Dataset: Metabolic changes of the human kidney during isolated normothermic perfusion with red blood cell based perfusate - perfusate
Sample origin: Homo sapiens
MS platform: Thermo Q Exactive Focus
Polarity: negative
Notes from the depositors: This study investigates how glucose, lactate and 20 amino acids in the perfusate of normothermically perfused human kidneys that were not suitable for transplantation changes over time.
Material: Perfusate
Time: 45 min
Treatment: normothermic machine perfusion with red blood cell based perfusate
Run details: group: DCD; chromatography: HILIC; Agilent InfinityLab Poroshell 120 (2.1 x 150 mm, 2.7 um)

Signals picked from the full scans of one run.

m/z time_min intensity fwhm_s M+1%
348.041 8.50 5.1e4 22 -
191.031 8.51 3.6e4 8 -
181.137 8.52 4.5e4 7 -
286.046 8.52 3.7e4 6 -
475.111 8.55 5.0e4 18 -
144.067 8.55 4.0e4 14 -
223.061 8.58 3.8e4 11 -
217.083 8.60 3.4e4 11 -
212.090 8.60 7.8e4 20 -
173.046 8.60 4.5e4 18 -
305.100 8.62 4.7e4 17 -
417.173 8.62 4.6e4 15 -
348.104 8.62 3.9e4 21 -
384.970 8.62 3.5e4 19 -
125.900 8.63 5.0e4 6 -
131.084 8.63 3.2e4 16 -
132.092 8.64 3.2e4 21 -
226.075 8.65 5.7e4 17 -
187.072 8.66 2.1e5 24 -
180.957 8.67 3.8e4 73 -
389.084 8.68 5.7e4 8 -
125.900 8.68 4.4e4 4 -
284.982 8.68 8.8e4 11 -
287.082 8.68 7.0e4 24 -
270.034 8.68 3.9e4 9 -
472.143 8.68 3.8e4 8 -
213.004 8.73 3.4e4 89 -
187.042 8.75 1.4e5 2 -
278.093 8.75 9.9e4 2 -
98.967 8.75 8.6e4 131 -
324.052 8.75 6.7e4 26 -
327.066 8.75 4.2e4 15 -
155.874 8.76 4.2e4 62 -
125.900 8.77 5.0e4 8 -
186.017 8.77 3.2e4 25 -
123.027 8.77 4.4e4 59 -
264.093 8.79 1.2e5 10 25
529.193 8.79 5.0e4 8 32
119.070 8.84 3.6e4 15 -
201.113 8.87 1.2e5 23 -
